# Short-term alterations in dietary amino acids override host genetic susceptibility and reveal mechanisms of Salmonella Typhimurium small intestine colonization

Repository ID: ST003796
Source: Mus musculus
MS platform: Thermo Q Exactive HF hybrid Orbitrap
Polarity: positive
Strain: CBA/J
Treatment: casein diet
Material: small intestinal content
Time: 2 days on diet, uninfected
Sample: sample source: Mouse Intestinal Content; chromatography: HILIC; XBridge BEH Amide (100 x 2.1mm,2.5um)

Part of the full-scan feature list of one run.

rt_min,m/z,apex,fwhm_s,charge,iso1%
3.77,116.6222,4.4e5,16,-,-
3.77,1041.6055,2.3e6,16,-,-
3.77,114.7304,1.5e6,19,-,-
3.77,464.2630,1.0e6,18,-,-
3.77,530.2060,9.4e5,21,-,-
3.77,210.1358,8.2e5,7,-,-
3.77,257.8944,4.9e5,17,-,-
3.77,1042.1057,1.2e6,10,-,-
3.77,194.1090,4.7e5,9,-,-
3.78,119.0854,1.0e6,17,-,-
3.78,498.2668,4.6e5,2,-,-
3.78,169.1011,9.9e5,14,-,-
3.79,142.0777,1.1e6,11,-,-
3.79,159.1168,1.0e6,17,-,-
3.79,1049.1176,3.1e6,18,-,-
3.79,530.2194,1.8e6,21,-,-
3.79,536.4583,1.8e6,21,-,-
3.79,537.3272,1.7e6,19,-,-
3.79,116.5107,8.5e5,19,-,-
3.79,536.4722,8.0e5,21,-,-
3.79,197.1325,5.9e5,6,-,-
3.79,465.2661,4.1e5,16,-,-
3.80,227.1429,2.0e6,18,-,-
3.80,169.1011,9.3e5,5,-,-
3.80,141.0698,7.7e5,6,-,-
3.80,534.2972,6.8e5,5,-,-
3.80,338.2557,6.2e5,6,-,-
3.80,531.2140,5.4e5,21,-,-
3.80,117.0697,4.8e5,19,-,-
3.81,501.2970,5.2e5,2,-,-
3.81,128.0619,1.1e6,4,-,-
3.81,799.4835,4.2e5,4,-,-
3.82,129.0697,8.6e5,20,-,-
3.82,165.0699,5.1e5,8,-,-
3.82,133.1011,4.9e5,2,-,-
3.83,337.2522,1.8e6,16,-,-
3.83,534.3590,6.1e5,4,-,-
3.83,534.3656,4.2e5,2,-,-
3.84,537.3367,5.4e5,17,-,-
3.85,534.3523,1.2e6,2,-,-
3.85,115.0541,6.0e5,4,-,-
3.86,533.2739,5.2e5,2,-,-
3.88,533.3764,4.7e5,4,-,-
3.89,126.0219,1.5e6,10,-,-
3.89,104.0867,8.3e5,2,-,-
3.89,103.8373,7.4e5,8,-,-
3.89,516.3215,6.8e5,3,-,-
3.89,104.1263,9.9e5,4,-,-
3.89,104.0874,9.7e5,3,-,-
3.90,105.1040,2.8e6,6,1,6
3.90,516.2806,8.4e5,12,-,-
3.91,104.3777,6.3e5,8,-,-
3.91,103.8385,1.5e6,8,-,-
3.91,104.3765,1.4e6,8,-,-
3.91,316.2228,1.2e6,6,-,-
3.91,533.2706,4.4e5,4,-,-
3.92,298.1145,5.0e5,6,-,-
3.92,539.2840,4.4e5,3,-,-
3.93,512.3446,4.5e5,7,-,-
3.93,207.2067,4.1e5,3,-,-
3.93,516.2770,8.7e5,19,-,-
3.93,483.2765,5.7e5,13,-,-
3.93,265.1546,4.4e5,5,-,-
3.94,790.9703,6.1e5,13,-,-
3.94,514.2829,8.6e5,10,-,-
3.94,800.4868,4.2e5,4,-,-
3.95,126.0661,8.2e5,6,-,-
3.95,782.9588,1.1e6,9,-,-
3.96,218.1387,6.6e5,6,-,-
3.96,791.4720,5.9e5,6,2,82
3.97,129.0725,7.9e5,34,-,-
3.97,774.4459,6.2e5,5,-,-
3.98,782.4574,1.3e6,8,-,-
3.98,533.2945,7.6e5,6,1,28
3.99,231.1702,1.7e6,5,-,-
3.99,619.4098,4.7e5,5,-,-
4.01,160.1332,1.6e6,3,-,-
4.01,773.9439,5.9e5,9,-,-
4.01,783.4601,6.9e5,6,1,23
4.01,799.9860,5.4e5,2,-,-
4.02,561.3565,1.5e6,8,1,32
4.02,497.3044,6.6e5,11,-,-
4.02,70.2654,5.2e5,5,-,-
4.03,534.3530,4.6e5,3,-,-
4.04,149.1366,1.4e6,8,-,-
4.05,160.1332,1.8e6,1,1,11
4.05,74.0964,1.6e6,8,-,-
4.07,74.0964,1.8e6,1,-,-
4.07,160.1332,1.5e6,3,-,-
4.09,544.2931,6.2e5,9,-,-
4.11,538.2805,1.1e6,25,-,-
4.11,92.0372,8.7e5,19,-,-
4.12,513.2993,1.6e6,11,-,-
4.12,105.1103,1.9e6,3,-,-
4.12,520.3132,7.4e5,11,1,17
4.12,118.0861,4.7e5,13,-,-
4.12,721.5061,4.6e5,13,1,49
4.14,514.3021,4.2e5,10,-,-
4.15,360.2603,1.2e6,4,1,15
4.15,386.2759,4.6e5,8,-,-
4.15,112.0504,2.3e6,2,-,-
4.16,496.2725,1.7e6,10,1,28
4.16,519.3095,2.6e6,12,-,-
4.16,478.2619,1.1e6,11,-,-
4.16,502.2831,4.7e5,10,-,-
4.19,231.1703,3.3e6,7,1,11
4.19,286.1508,1.0e6,8,-,-
4.20,302.2073,2.2e6,8,-,-
4.20,387.2598,4.3e5,7,-,-
4.21,532.3131,1.8e6,11,-,-
4.21,140.0706,5.3e5,7,-,-
4.22,74.0964,3.1e6,2,-,-
4.22,148.0426,8.3e5,3,-,-
4.22,102.1278,5.6e5,12,-,-
4.22,515.2864,4.5e5,9,-,-
4.23,74.0963,3.6e6,4,-,-
4.23,304.1752,3.3e6,6,1,15
4.23,509.2889,8.4e5,6,1,25
4.23,380.2944,5.2e5,10,-,-
4.24,416.3155,1.1e6,10,1,33
4.24,398.3051,6.2e5,10,1,30
4.24,451.3528,5.3e5,10,-,-
4.25,514.2832,1.5e6,11,-,-
4.25,548.3361,8.4e5,9,1,30
4.26,137.0458,7.5e5,1,-,-
4.26,148.0426,1.3e6,3,-,-
4.26,113.0474,5.1e5,10,-,-
4.26,555.3134,4.6e5,9,1,32
4.26,250.0797,1.4e6,9,-,-
4.26,90.0917,1.1e6,2,-,-
4.27,263.1422,6.9e5,6,-,-
4.28,549.3201,2.0e6,13,-,-
4.28,173.1285,5.4e5,4,-,-
4.29,148.0426,1.6e6,2,-,-
4.29,105.1103,4.8e5,10,-,-
4.30,316.2229,1.1e6,7,-,-
4.30,90.0917,1.9e6,4,1,6
4.30,173.1285,4.7e5,13,1,12
4.31,507.2733,5.8e5,7,1,27
4.32,141.0339,2.2e6,2,-,-
4.32,265.1545,8.0e5,6,1,18
4.32,550.3235,6.0e5,13,-,-
4.32,295.1651,1.1e6,7,1,15
4.32,668.3999,6.5e5,7,1,39
4.33,92.0372,6.9e5,2,-,-
4.34,127.1229,1.6e6,2,-,-
4.34,113.0537,1.5e6,5,-,-
4.34,90.0917,1.4e6,2,-,-
4.35,500.1664,2.2e6,5,-,-
4.35,530.3227,4.1e5,13,1,11
4.35,329.2261,4.5e5,22,-,-
4.36,529.3200,2.2e6,13,-,-
4.36,501.1699,4.7e5,5,1,14
4.37,90.0916,9.5e5,2,-,-
4.37,92.0372,6.7e5,6,-,-
4.37,794.3940,5.0e5,5,1,49
4.37,548.2959,6.0e5,7,-,-
4.37,148.0427,2.3e6,7,-,-
4.37,273.0760,2.1e6,8,1,12
4.37,314.2071,6.1e5,5,1,17
4.38,328.2228,2.5e6,22,-,-
4.39,74.0964,3.4e6,2,-,-
4.39,541.1566,1.8e6,6,1,20
4.39,84.0812,1.5e6,4,1,6
4.39,313.1252,1.3e6,6,1,12
4.40,127.1229,3.1e6,4,1,8
4.40,314.1456,6.8e5,7,-,-
4.40,291.0698,2.3e6,8,1,12
4.41,229.1546,3.1e6,1,-,-
4.41,559.1504,9.0e5,6,1,26
4.41,74.0964,3.7e6,4,-,-
4.41,328.1361,9.8e5,4,1,13
4.41,295.0580,5.3e5,7,1,13
4.42,160.1332,1.0e6,8,1,8
4.43,102.1278,5.9e5,48,-,-
4.43,512.2982,4.2e5,7,-,-
4.44,148.0427,2.1e6,2,-,-
4.44,74.0964,3.6e6,2,-,-
4.44,302.2073,1.4e6,7,-,-
4.45,497.2352,9.0e5,4,1,22
4.45,74.0964,3.6e6,1,-,-
4.46,533.2721,1.1e6,12,1,29
4.48,148.0427,2.4e6,2,-,-
4.48,559.3448,4.0e5,8,1,29
4.48,74.0964,3.7e6,8,-,-
4.48,92.0372,6.7e5,8,-,-
4.49,498.2815,5.2e5,5,-,-
4.49,572.2521,4.2e5,8,1,26
4.51,329.1493,5.0e5,6,1,19
4.51,403.1644,4.5e5,4,1,16
4.51,496.2512,1.0e6,3,1,19
4.51,290.0858,6.2e5,4,1,13
4.52,135.0301,9.9e5,2,-,-
4.52,302.1498,1.1e6,4,1,19
4.52,535.2006,1.0e6,4,1,23
4.53,153.0537,1.3e6,3,-,-
4.53,568.2912,1.3e6,7,-,-
4.53,312.1412,1.1e6,4,1,12
4.53,461.1075,8.4e5,5,1,25
4.53,528.2992,1.1e6,7,1,31
